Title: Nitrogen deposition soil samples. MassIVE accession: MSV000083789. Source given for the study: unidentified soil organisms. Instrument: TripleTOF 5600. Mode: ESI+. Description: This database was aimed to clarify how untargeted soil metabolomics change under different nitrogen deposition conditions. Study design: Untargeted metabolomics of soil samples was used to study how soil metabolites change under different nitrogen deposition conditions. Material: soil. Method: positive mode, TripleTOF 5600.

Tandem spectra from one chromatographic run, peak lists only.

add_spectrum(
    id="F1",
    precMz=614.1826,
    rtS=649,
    mz=[357.0711, 614.1824, 359.0680, 266.9981, 269.0013, 221.0832, 355.0688, 223.0849, 358.0727, 400.9832, 281.0555, 282.0489, 283.0515, 73.0484],
    intensity=[100, 86, 54, 45, 32, 31, 30, 27, 27, 26, 26, 23, 20, 19]
)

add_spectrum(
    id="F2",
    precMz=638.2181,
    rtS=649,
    mz=[638.2198, 620.6192, 46.0670, 621.4863, 603.4672],
    intensity=[100, 39, 29, 24, 24]
)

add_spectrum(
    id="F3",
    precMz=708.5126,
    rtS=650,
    mz=[663.4536, 495.2666, 607.3909, 551.3311, 708.5121, 439.2044, 383.1351, 327.0780],
    intensity=[100, 73, 64, 54, 32, 23, 7, 2]
)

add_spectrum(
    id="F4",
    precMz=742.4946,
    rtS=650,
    mz=[80.0512, 742.4960, 663.4586, 495.2692, 551.3282, 607.3906, 439.2093, 663.5021, 708.6035, 724.5869, 544.4969, 708.6304, 383.1355, 664.4776],
    intensity=[100, 95, 78, 39, 37, 29, 10, 6, 4, 4, 3, 3, 3, 3]
)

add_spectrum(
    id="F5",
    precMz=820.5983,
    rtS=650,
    mz=[158.1541, 663.4373, 686.4346, 551.3011, 495.2601, 158.0970, 663.4663, 762.5580, 686.4749, 157.0833, 551.3354, 785.6063, 607.3799, 685.4169],
    intensity=[100, 26, 25, 24, 24, 23, 19, 17, 17, 15, 14, 10, 10, 9]
)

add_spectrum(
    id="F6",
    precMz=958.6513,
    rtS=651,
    mz=[296.2068, 663.4525, 251.1852, 279.1815, 551.3187, 607.3771, 680.4851, 958.6581, 145.1216, 607.3945, 296.2556, 495.2725, 537.5007],
    intensity=[100, 55, 33, 19, 9, 9, 8, 5, 4, 3, 3, 2, 2]
)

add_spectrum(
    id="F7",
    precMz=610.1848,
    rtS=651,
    mz=[355.0684, 610.1799, 266.9984, 281.0507, 221.0838, 400.9827, 73.0478, 415.0351, 147.0643, 326.9646, 371.1003, 489.0599, 356.0683, 207.0336],
    intensity=[100, 50, 34, 33, 27, 19, 10, 10, 10, 7, 4, 3, 2, 2]
)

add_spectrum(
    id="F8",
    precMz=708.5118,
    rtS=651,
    mz=[663.4515, 607.3923, 551.3286, 708.5106, 495.2657, 685.4361, 439.2043, 383.1394, 664.4471],
    intensity=[100, 70, 56, 53, 51, 14, 13, 4, 3]
)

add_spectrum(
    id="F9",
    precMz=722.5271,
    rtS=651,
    mz=[722.5271, 663.4525, 607.3940, 495.2680, 551.3301, 439.2037, 383.1419, 60.0832, 496.2762, 708.6033],
    intensity=[100, 92, 54, 53, 44, 14, 5, 5, 3, 3]
)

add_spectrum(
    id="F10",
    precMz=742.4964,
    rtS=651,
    mz=[80.0510, 663.4528, 742.4963, 607.3934, 551.3296, 495.2664, 439.2025],
    intensity=[100, 75, 68, 33, 30, 26, 7]
)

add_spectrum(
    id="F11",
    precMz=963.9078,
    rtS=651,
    mz=[963.9034, 645.6279, 945.8983, 663.6397, 381.3850, 927.8915, 495.2643, 551.3244, 364.3547, 439.1987, 80.0504, 607.3817],
    intensity=[100, 56, 18, 17, 9, 5, 4, 2, 2, 1, 1, 1]
)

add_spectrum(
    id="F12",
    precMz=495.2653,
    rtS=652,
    mz=[327.0806, 383.1413, 439.1968, 383.1595, 57.0721],
    intensity=[100, 68, 61, 10, 3]
)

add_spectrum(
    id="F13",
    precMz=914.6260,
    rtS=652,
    mz=[663.4518, 607.3903, 252.1817, 235.1561, 680.4816, 207.1597, 551.3340, 495.2646, 551.3159, 663.5127, 664.4736],
    intensity=[100, 34, 24, 19, 13, 8, 5, 4, 4, 3, 2]
)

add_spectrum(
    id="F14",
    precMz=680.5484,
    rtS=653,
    mz=[607.3904, 663.4529, 551.3279, 495.2659, 439.2042, 383.1425, 664.4622, 608.3987, 327.0803, 552.3352, 496.2719],
    intensity=[100, 92, 79, 66, 28, 11, 10, 6, 4, 3, 3]
)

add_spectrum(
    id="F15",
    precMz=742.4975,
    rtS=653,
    mz=[80.0514, 663.4543, 742.4962, 607.3921, 495.2677, 551.3299, 439.2044, 383.1420, 724.5766],
    intensity=[100, 72, 70, 40, 37, 34, 12, 4, 3]
)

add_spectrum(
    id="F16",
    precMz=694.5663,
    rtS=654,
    mz=[663.4451, 676.6743, 607.3891, 495.2635, 551.3292, 411.4290, 439.2141, 381.3841, 383.1411, 424.3668, 664.4504, 694.5651, 382.3819, 676.6227],
    intensity=[100, 82, 69, 59, 56, 13, 13, 12, 10, 10, 10, 9, 7, 6]
)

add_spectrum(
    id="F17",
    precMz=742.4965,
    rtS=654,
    mz=[80.0508, 742.4927, 663.4517, 607.3894, 551.3268, 495.2664, 439.2020, 724.5730],
    intensity=[100, 71, 71, 38, 29, 27, 6, 3]
)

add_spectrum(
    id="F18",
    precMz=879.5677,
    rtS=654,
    mz=[495.2679, 217.1051, 551.3254, 439.2060, 685.4293, 80.0506, 607.3969, 663.4650, 383.1327, 663.4360, 195.0362, 383.1485, 216.1209, 215.0857],
    intensity=[100, 98, 43, 31, 27, 20, 18, 15, 12, 11, 10, 9, 8, 6]
)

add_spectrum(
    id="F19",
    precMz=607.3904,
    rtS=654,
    mz=[495.2621, 439.2011, 551.3206, 607.3913, 383.1375, 327.0789, 439.2255, 551.3437],
    intensity=[100, 44, 37, 28, 27, 24, 9, 8]
)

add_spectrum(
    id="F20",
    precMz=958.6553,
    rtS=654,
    mz=[296.2072, 663.4611, 251.1853, 279.1776, 414.3680, 296.2660, 386.3500, 607.3820, 607.4227, 663.5026, 551.3248, 207.1613, 384.3169, 695.6487],
    intensity=[100, 49, 24, 16, 14, 7, 6, 5, 5, 4, 4, 4, 4, 3]
)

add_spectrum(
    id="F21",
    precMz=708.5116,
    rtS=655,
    mz=[663.4538, 607.3922, 708.5096, 551.3284, 495.2658, 439.2057, 383.1380, 664.4509],
    intensity=[100, 58, 53, 51, 48, 12, 3, 2]
)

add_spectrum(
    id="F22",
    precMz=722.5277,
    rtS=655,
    mz=[722.5225, 663.4516, 607.3877, 495.2642, 551.3292, 439.2069, 414.3710, 60.0832, 383.1451, 705.4811, 384.3276],
    intensity=[100, 64, 39, 30, 28, 7, 6, 5, 2, 2, 2]
)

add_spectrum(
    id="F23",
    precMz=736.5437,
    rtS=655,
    mz=[74.0983, 736.5427, 495.2608, 439.2087, 551.3229, 607.3961, 663.4489, 663.4789, 607.3703, 495.2857, 722.5464, 551.3047],
    intensity=[100, 87, 37, 21, 18, 18, 18, 17, 14, 12, 10, 4]
)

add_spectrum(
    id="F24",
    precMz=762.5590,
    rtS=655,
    mz=[762.5632, 100.1134, 736.6432, 551.3264, 736.6140, 663.4572, 495.2679, 607.3699, 745.3749, 663.4346, 736.6892, 667.6108, 384.3409, 83.0887],
    intensity=[100, 29, 19, 14, 9, 8, 7, 5, 5, 4, 3, 3, 2, 2]
)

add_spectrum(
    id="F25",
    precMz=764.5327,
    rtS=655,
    mz=[102.1290, 764.5362, 663.4496, 551.3226, 607.3889, 495.2661, 665.6492, 102.0957, 100.1135],
    intensity=[100, 14, 12, 10, 9, 6, 5, 4, 4]
)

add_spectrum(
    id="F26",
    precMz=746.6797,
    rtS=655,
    mz=[665.5968, 701.6218, 384.3257, 401.3554, 683.6002, 735.6448, 746.6890, 184.0743, 729.6661, 669.6137, 355.3035, 693.6478, 429.3862, 666.5986],
    intensity=[100, 50, 30, 29, 23, 13, 5, 3, 3, 3, 3, 2, 2, 2]
)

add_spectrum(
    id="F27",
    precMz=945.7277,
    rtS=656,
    mz=[945.7325, 665.5964, 664.4593, 384.3323, 663.4634, 283.1499, 552.3251, 384.3129, 401.3441, 401.3629, 608.3994, 664.4974, 551.3143, 400.1245],
    intensity=[100, 78, 69, 64, 48, 39, 38, 37, 35, 33, 23, 18, 16, 9]
)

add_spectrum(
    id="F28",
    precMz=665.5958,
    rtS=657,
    mz=[647.6436, 383.3968, 381.3820, 366.3771, 364.3573, 384.3238, 401.3478, 100.1121, 665.5946, 497.2704, 553.3295, 609.4023, 441.2032, 496.2666],
    intensity=[100, 25, 15, 8, 7, 6, 6, 5, 5, 4, 4, 4, 3, 3]
)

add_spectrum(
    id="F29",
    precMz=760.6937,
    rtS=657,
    mz=[665.5970, 701.6180, 384.3253, 401.3518, 683.6102, 760.7050, 697.6569, 666.6008, 367.3038, 701.6774, 683.6426],
    intensity=[100, 57, 43, 31, 21, 9, 5, 4, 3, 2, 2]
)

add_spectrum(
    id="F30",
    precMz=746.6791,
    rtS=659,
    mz=[665.5989, 701.6212, 384.3267, 401.3563, 549.4869, 683.6108, 285.2438, 339.2914, 355.3007, 746.6776, 669.6264, 693.6361, 666.5999, 367.2987],
    intensity=[100, 46, 45, 35, 26, 21, 13, 13, 6, 5, 3, 2, 2, 2]
)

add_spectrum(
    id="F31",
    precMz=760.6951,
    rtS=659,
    mz=[665.5951, 701.6212, 401.3502, 384.3286, 683.6043, 556.5164, 538.4944, 355.2954, 276.2677, 683.6412, 666.5911, 666.6164],
    intensity=[100, 53, 35, 32, 16, 4, 4, 4, 3, 3, 2, 2]
)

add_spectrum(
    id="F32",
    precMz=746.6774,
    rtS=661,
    mz=[665.5956, 701.6191, 723.5992, 549.4868, 401.3535, 384.3259, 683.6062, 285.2416, 339.2902, 746.6701, 666.5914, 355.2990, 550.4860],
    intensity=[100, 51, 33, 33, 33, 32, 24, 19, 18, 4, 4, 4, 2]
)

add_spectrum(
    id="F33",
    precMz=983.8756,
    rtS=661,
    mz=[983.8752, 665.5982, 965.8665, 401.3529, 384.3262, 683.6104, 947.8322],
    intensity=[100, 91, 27, 25, 20, 12, 9]
)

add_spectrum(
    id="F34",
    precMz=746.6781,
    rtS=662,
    mz=[665.5987, 701.6148, 401.3519, 384.3267, 683.6019, 549.4880, 285.2439, 339.2905, 746.6746, 355.3029, 666.6063, 567.4999, 549.5468, 669.6181],
    intensity=[100, 62, 36, 35, 21, 19, 18, 15, 8, 5, 3, 3, 3, 3]
)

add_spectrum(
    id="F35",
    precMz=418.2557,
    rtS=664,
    mz=[201.1122, 129.0525, 401.2173, 111.0425, 183.0981, 101.0586, 401.2039, 55.0573, 329.1513, 255.1622, 46.0687, 91.0514, 83.0491],
    intensity=[100, 73, 52, 40, 40, 31, 25, 23, 22, 22, 19, 3, 3]
)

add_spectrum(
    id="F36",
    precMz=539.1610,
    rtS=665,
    mz=[521.5208, 279.2906, 284.0565, 282.0555, 278.2863, 265.2698, 264.2700, 278.2767, 521.5026, 506.1041, 283.0541, 522.1429, 418.0379, 417.0508],
    intensity=[100, 80, 70, 67, 52, 33, 33, 29, 29, 25, 25, 23, 21, 20]
)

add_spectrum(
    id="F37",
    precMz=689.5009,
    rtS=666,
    mz=[151.0594, 671.5963, 672.5995, 640.5646, 654.6163, 653.6040, 671.5267, 164.0914, 602.5349, 389.3501, 371.2954],
    intensity=[100, 38, 17, 16, 12, 12, 8, 8, 8, 3, 3]
)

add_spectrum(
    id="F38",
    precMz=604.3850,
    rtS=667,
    mz=[263.1659, 177.1254, 604.3791, 207.0981, 121.0638, 475.2358, 568.5090, 531.3068, 207.1112, 163.0731, 87.0442, 267.2614, 475.2209, 219.1380],
    intensity=[100, 78, 77, 39, 15, 14, 14, 13, 12, 11, 10, 8, 8, 6]
)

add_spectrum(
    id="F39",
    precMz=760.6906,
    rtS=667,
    mz=[665.5986, 701.6198, 401.3528, 384.3258, 760.6891, 683.5999, 136.0634, 355.2979, 662.4689, 299.2607, 184.0736, 662.5147],
    intensity=[100, 48, 32, 32, 15, 14, 4, 4, 4, 4, 4, 2]
)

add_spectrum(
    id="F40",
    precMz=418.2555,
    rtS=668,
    mz=[201.1148, 401.2186, 46.0683, 129.0533, 111.0447, 418.2516, 329.1622, 101.0596, 401.2364, 183.0992, 400.3264, 135.0863, 55.0541, 45.9283],
    intensity=[100, 86, 75, 61, 39, 38, 32, 24, 18, 15, 12, 11, 8, 6]
)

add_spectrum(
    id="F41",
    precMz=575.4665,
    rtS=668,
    mz=[575.4606, 133.0836],
    intensity=[100, 4]
)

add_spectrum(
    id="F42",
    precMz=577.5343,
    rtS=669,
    mz=[559.5107, 559.5399, 333.2964, 541.4839, 541.5123, 560.5224, 248.2215, 102.1266, 353.2538, 123.0523],
    intensity=[100, 55, 48, 19, 10, 8, 7, 4, 4, 4]
)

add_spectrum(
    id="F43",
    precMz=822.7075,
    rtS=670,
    mz=[122.0959, 822.7082, 665.5784, 701.6063, 384.3235, 549.4960, 681.6363, 669.6128, 537.4709, 701.6594, 158.1548, 549.4803, 401.3550, 551.5043],
    intensity=[100, 68, 33, 29, 25, 24, 14, 14, 13, 11, 10, 10, 8, 6]
)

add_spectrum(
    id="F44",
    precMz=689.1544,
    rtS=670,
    mz=[689.1595, 432.0888, 386.3456, 343.0198, 356.0700, 433.0628, 433.0981, 360.0657, 346.0186, 344.0123, 285.0501, 345.0168, 342.9926, 342.0124],
    intensity=[100, 14, 8, 6, 5, 4, 4, 4, 4, 4, 3, 3, 3, 3]
)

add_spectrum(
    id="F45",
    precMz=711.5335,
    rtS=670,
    mz=[711.5336, 648.6473, 666.6559, 693.5898, 384.4039, 693.6443, 648.6159, 648.7113, 382.3993, 429.3793, 647.6235, 675.6240, 381.3779, 665.6676],
    intensity=[100, 30, 24, 8, 6, 5, 5, 4, 4, 4, 3, 2, 2, 2]
)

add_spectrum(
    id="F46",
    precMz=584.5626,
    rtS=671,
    mz=[566.5524, 584.5566, 566.5266, 280.3044, 548.5270, 298.3098, 549.4768, 266.2852, 97.0996, 300.2866, 284.2902],
    intensity=[100, 62, 33, 12, 12, 11, 10, 7, 4, 4, 3]
)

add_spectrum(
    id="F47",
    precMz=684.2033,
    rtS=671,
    mz=[684.2036, 429.0893, 341.0189, 355.0724, 221.0853, 281.0505, 266.9993, 207.0322, 400.9814, 147.0652, 73.0481, 324.9895, 295.1037, 475.0114],
    intensity=[100, 81, 70, 38, 18, 14, 12, 11, 10, 9, 7, 5, 3, 3]
)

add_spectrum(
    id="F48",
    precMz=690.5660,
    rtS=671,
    mz=[690.5652, 341.0196, 655.5737, 147.0637, 207.0371, 637.5676, 561.4874, 535.5184, 359.0323, 267.0034, 400.9735, 73.0470, 281.0523, 281.0629],
    intensity=[100, 20, 4, 4, 3, 3, 3, 3, 2, 2, 2, 2, 2, 2]
)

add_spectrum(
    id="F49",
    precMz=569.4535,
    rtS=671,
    mz=[569.4534, 551.5193, 533.5083, 278.2865, 279.2980, 264.2780, 264.2630, 181.0867],
    intensity=[100, 33, 21, 5, 4, 4, 2, 2]
)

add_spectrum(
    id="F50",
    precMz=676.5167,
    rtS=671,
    mz=[136.0618, 641.5917, 659.6110, 641.5569, 641.6129, 358.3074, 661.5968, 119.0342, 71.0838],
    intensity=[100, 94, 31, 23, 23, 22, 15, 6, 3]
)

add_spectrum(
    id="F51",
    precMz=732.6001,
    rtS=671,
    mz=[669.6176, 701.6287, 384.3279, 665.5912, 665.6132, 697.6534, 386.3323, 385.3313, 401.3595, 683.6125, 401.3445, 687.6199, 669.6535, 555.4606],
    intensity=[100, 85, 63, 59, 58, 43, 28, 28, 19, 19, 19, 17, 17, 15]
)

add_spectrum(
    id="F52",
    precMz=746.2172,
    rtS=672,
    mz=[665.5970, 701.6197, 384.3280, 401.3540, 683.6164, 683.5831, 355.3046],
    intensity=[100, 57, 32, 29, 14, 5, 4]
)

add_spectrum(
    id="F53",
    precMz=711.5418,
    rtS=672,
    mz=[711.5391, 648.6437, 666.6516, 382.3834, 647.6418, 693.6031, 693.6270, 384.4067, 381.4002, 666.6957, 665.3810, 693.6701, 675.6744, 383.4072],
    intensity=[100, 42, 16, 6, 6, 5, 4, 3, 3, 2, 2, 2, 2, 2]
)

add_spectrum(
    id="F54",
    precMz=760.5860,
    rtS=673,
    mz=[665.5939, 701.6182, 401.3512, 384.3250, 760.5754, 683.6153, 184.0741, 683.5832, 355.3046],
    intensity=[100, 50, 33, 25, 15, 13, 9, 7, 2]
)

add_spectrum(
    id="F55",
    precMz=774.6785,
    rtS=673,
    mz=[774.6838, 665.5939, 701.6205, 384.3224, 401.3445, 683.6038, 74.0987, 693.6202, 665.6304, 401.3669, 184.0742, 667.5859, 355.2970, 729.6422],
    intensity=[100, 21, 18, 14, 8, 7, 6, 6, 4, 4, 4, 3, 3, 2]
)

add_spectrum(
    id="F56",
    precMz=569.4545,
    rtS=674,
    mz=[569.4483, 551.5322, 265.2823, 264.2691, 533.5145, 95.0840, 195.0317],
    intensity=[100, 54, 15, 10, 7, 4, 3]
)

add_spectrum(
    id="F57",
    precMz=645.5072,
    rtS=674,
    mz=[645.5009, 358.3101, 381.3818, 627.5864, 105.0693],
    intensity=[100, 21, 19, 15, 6]
)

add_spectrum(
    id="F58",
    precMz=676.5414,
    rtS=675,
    mz=[136.0623, 641.5828, 659.6019, 641.6226, 377.3480, 659.4260, 402.3508, 359.3157, 674.3495, 375.3383, 658.5068, 283.2486, 277.2166, 376.3391],
    intensity=[100, 63, 24, 13, 8, 7, 7, 6, 5, 5, 5, 5, 4, 4]
)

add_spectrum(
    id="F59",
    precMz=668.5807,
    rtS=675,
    mz=[650.5709, 668.5770, 650.6574, 387.3391, 386.3409, 498.4025, 632.5710, 276.2314, 549.4871, 402.3545, 385.3275, 142.0766, 105.0708, 480.4087],
    intensity=[100, 67, 20, 12, 8, 8, 7, 6, 6, 5, 5, 5, 4, 4]
)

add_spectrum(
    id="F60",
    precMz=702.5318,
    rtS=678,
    mz=[666.5989, 667.6125, 384.3268, 385.3299, 386.3411, 401.3535, 685.6239, 402.3560, 684.6056, 403.3695, 355.3018, 639.5809, 105.0701, 702.5312],
    intensity=[100, 74, 37, 32, 32, 28, 27, 23, 19, 14, 4, 4, 4, 4]
)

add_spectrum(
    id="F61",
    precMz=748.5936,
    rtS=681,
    mz=[667.6030, 703.6165, 385.3296, 386.3318, 402.3551, 403.3575, 551.5022, 384.3247, 685.6269, 184.0735, 666.5933, 327.2877, 666.6262, 702.6265],
    intensity=[100, 63, 19, 18, 16, 12, 11, 11, 10, 9, 9, 7, 6, 6]
)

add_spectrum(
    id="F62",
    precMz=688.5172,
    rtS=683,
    mz=[670.6329, 688.5225, 387.3367, 385.3367, 670.5823, 670.6141, 576.5137, 372.3342, 652.6157, 388.3472, 386.3430, 671.6728, 105.0695, 671.6398],
    intensity=[100, 94, 82, 82, 77, 69, 57, 46, 46, 35, 35, 31, 27, 15]
)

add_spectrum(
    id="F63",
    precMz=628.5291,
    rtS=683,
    mz=[628.5209, 610.5712, 610.4413, 565.5211, 481.4175, 121.1053, 312.3213, 294.2391, 237.0836],
    intensity=[100, 17, 7, 5, 2, 1, 1, 1, 1]
)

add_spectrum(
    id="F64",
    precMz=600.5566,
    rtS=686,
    mz=[582.5438, 600.5499, 282.2798, 564.5314, 264.2704, 300.2901, 265.2495, 270.2758, 383.3145, 252.2648, 60.0464, 411.3438, 439.3805, 318.3033],
    intensity=[100, 72, 30, 18, 14, 14, 5, 4, 4, 3, 3, 3, 2, 2]
)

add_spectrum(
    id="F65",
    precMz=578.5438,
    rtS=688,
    mz=[290.2844, 542.5376, 282.2751, 560.5209, 560.5562, 366.3332, 560.5470, 308.2921, 123.1149, 108.0773, 270.2776],
    intensity=[100, 61, 57, 32, 20, 16, 10, 7, 7, 4, 3]
)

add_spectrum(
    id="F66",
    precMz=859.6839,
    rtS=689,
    mz=[665.6565, 647.6483, 679.5977, 859.6716, 697.6035, 381.3659, 195.0341, 697.6240, 678.5980, 647.6324, 158.1519, 723.6063, 696.6331, 678.6330],
    intensity=[100, 46, 32, 31, 24, 22, 17, 14, 10, 10, 9, 9, 8, 7]
)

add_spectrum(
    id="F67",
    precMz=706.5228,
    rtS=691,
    mz=[152.0575, 534.5120, 689.3101, 671.6387, 565.5336, 555.4890, 345.1570, 670.6078, 73.0304, 565.5154, 133.0845, 688.6520, 671.6635, 159.1230],
    intensity=[100, 94, 75, 74, 58, 48, 23, 21, 21, 19, 19, 11, 11, 10]
)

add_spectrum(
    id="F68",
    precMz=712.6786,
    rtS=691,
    mz=[649.6613, 645.6182, 649.6346, 667.6647, 667.6335, 694.6014, 706.5866, 694.6259, 381.3903, 667.5772, 681.6505, 677.6394, 115.0385, 383.4006],
    intensity=[100, 69, 58, 51, 41, 38, 36, 36, 32, 31, 28, 24, 23, 22]
)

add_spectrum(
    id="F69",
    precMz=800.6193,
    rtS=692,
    mz=[665.5905, 800.6159, 701.6136, 339.2912, 665.6229, 384.3289, 603.5258, 401.3506, 184.0728, 683.6111, 603.5480, 779.5585, 621.5519, 523.4625],
    intensity=[100, 85, 60, 42, 35, 31, 29, 23, 21, 20, 16, 6, 4, 4]
)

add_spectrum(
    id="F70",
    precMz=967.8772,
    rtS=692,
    mz=[967.8909, 667.6082, 384.3335, 401.3507, 665.6114, 665.5818, 949.9130, 386.3405, 949.8403, 339.2876, 184.0710],
    intensity=[100, 48, 43, 36, 34, 30, 8, 8, 6, 5, 2]
)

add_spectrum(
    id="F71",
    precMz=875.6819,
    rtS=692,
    mz=[681.6492, 645.6296, 663.6417, 875.6711, 696.6083, 195.0357, 381.3798, 678.5840, 645.6739, 678.6400, 575.5139, 664.6486, 681.7089, 335.1195],
    intensity=[100, 86, 33, 23, 22, 16, 14, 8, 5, 4, 4, 3, 3, 2]
)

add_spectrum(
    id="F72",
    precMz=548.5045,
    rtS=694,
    mz=[107.0495, 149.0585, 419.3523, 475.4132, 167.0703, 102.1269, 121.0640, 278.2789, 488.3113, 205.1230, 219.1704, 531.4286, 85.1037, 119.0824],
    intensity=[100, 99, 99, 65, 47, 16, 12, 12, 12, 11, 10, 9, 7, 6]
)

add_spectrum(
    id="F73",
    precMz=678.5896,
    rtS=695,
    mz=[151.0622, 619.5181, 549.4869, 416.3865, 332.2968, 152.0631, 661.5029, 374.3382, 291.2294, 247.2068, 661.4639, 133.0867, 619.4828, 577.4796],
    intensity=[100, 46, 43, 41, 18, 17, 12, 11, 11, 10, 9, 5, 5, 5]
)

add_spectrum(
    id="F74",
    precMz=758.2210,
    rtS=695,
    mz=[758.2189, 281.0522, 341.0182, 429.0872, 503.1089, 355.0703, 415.0343, 221.0836, 147.0662, 667.6161, 401.3523, 695.6413, 414.3768, 74.0981],
    intensity=[100, 46, 21, 21, 20, 13, 9, 7, 6, 6, 6, 6, 6, 5]
)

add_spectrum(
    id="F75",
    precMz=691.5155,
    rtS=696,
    mz=[151.0621, 691.5102],
    intensity=[100, 86]
)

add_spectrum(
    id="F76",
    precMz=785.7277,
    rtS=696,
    mz=[668.6196, 395.1836, 387.3422, 686.6639, 384.3277, 667.5985, 401.3485, 151.0602, 668.5720, 686.5958, 686.6342, 404.3853, 605.6009, 386.3393],
    intensity=[100, 60, 48, 44, 33, 31, 29, 28, 28, 25, 25, 24, 24, 19]
)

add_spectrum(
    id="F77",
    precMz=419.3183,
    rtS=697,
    mz=[402.2160, 202.1180, 129.0547, 46.0703, 85.1017, 149.0182, 130.0587],
    intensity=[100, 59, 47, 39, 11, 10, 9]
)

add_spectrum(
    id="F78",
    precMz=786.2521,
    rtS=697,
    mz=[707.5993, 786.2559, 668.6031, 102.1277, 708.6418, 647.6654, 395.1867, 665.5862, 665.6409, 122.0974, 46.0687],
    intensity=[100, 18, 7, 6, 3, 3, 3, 2, 2, 2, 2]
)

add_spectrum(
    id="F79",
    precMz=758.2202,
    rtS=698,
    mz=[758.2205, 281.0511, 503.1027, 341.0192, 429.0869, 355.0682, 221.0851, 415.0358, 147.0661, 207.0338, 326.9686, 266.9987, 295.1020, 475.0030],
    intensity=[100, 50, 25, 22, 17, 15, 12, 11, 8, 6, 5, 4, 3, 3]
)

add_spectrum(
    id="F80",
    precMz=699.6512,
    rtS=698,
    mz=[620.5148, 663.5980, 681.5953, 663.5803, 681.6461, 663.6600, 384.3240, 619.5298, 151.0626, 417.3832, 401.3377, 382.3240, 691.6159, 399.3524],
    intensity=[100, 70, 61, 43, 35, 33, 25, 21, 21, 20, 20, 19, 15, 14]
)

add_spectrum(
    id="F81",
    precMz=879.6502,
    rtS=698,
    mz=[195.0362, 879.6500, 685.6229, 667.6138, 386.3474, 685.6470, 116.9688, 794.6002, 639.5002],
    intensity=[100, 84, 24, 22, 10, 8, 7, 4, 4]
)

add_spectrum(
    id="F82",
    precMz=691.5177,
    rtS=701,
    mz=[151.0621, 691.5154, 150.0788, 606.5394, 673.6724, 110.0333],
    intensity=[100, 81, 5, 4, 3, 2]
)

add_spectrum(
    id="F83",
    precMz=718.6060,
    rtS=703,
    mz=[665.5947, 701.6182, 384.3277, 401.3527, 683.6072, 355.2998],
    intensity=[100, 48, 38, 33, 23, 4]
)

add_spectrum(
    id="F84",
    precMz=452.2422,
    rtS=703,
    mz=[80.0511, 367.1405, 149.0892, 133.0650, 155.0712, 135.0815, 134.0721, 133.0829, 45.0404, 181.0863],
    intensity=[100, 16, 12, 11, 8, 4, 4, 4, 3, 2]
)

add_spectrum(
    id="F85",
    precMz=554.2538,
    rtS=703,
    mz=[536.5446, 80.0498, 223.0612, 312.3344, 107.0528, 164.0849, 256.2680, 242.2563, 355.0669, 146.0648, 536.4934, 207.0344, 163.0720, 133.0723],
    intensity=[100, 38, 9, 9, 8, 7, 7, 7, 6, 6, 5, 5, 4, 4]
)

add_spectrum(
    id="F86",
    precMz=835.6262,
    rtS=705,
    mz=[195.0356, 835.6200, 116.9685, 386.3559, 723.5897, 667.6041, 357.0565, 562.5697, 152.9811, 685.6245, 664.5673, 575.5087, 723.6296, 306.2976],
    intensity=[100, 60, 8, 7, 7, 6, 6, 5, 5, 3, 3, 2, 2, 2]
)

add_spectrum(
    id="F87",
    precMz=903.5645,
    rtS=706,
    mz=[903.5558, 885.5333, 625.2530, 690.5279, 565.2319, 581.2644, 538.2515, 565.2491, 625.2795, 164.0952, 690.5745, 690.6097, 690.5046, 885.5933],
    intensity=[100, 18, 12, 10, 5, 5, 4, 4, 4, 3, 3, 3, 3, 3]
)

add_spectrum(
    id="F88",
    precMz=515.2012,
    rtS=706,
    mz=[515.2037, 335.1187],
    intensity=[100, 1]
)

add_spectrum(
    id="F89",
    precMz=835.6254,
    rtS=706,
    mz=[195.0371, 723.6083, 835.6328, 116.9682, 575.5112],
    intensity=[100, 33, 26, 8, 5]
)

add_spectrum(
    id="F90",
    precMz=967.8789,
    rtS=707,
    mz=[967.8821, 667.6111, 665.6111, 401.3521, 949.8709, 667.6333, 384.3252, 403.3598, 386.3389, 683.6179, 665.5803, 384.3473, 355.3026, 667.6510],
    intensity=[100, 67, 57, 30, 29, 17, 15, 12, 12, 5, 5, 4, 4, 3]
)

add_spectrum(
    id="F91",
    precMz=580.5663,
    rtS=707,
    mz=[562.5510, 580.5580, 324.3255, 256.2634, 306.3118, 342.3370, 544.5442, 544.5631, 242.2461, 563.5482, 338.3405],
    intensity=[100, 55, 23, 12, 10, 7, 7, 5, 3, 3, 3]
)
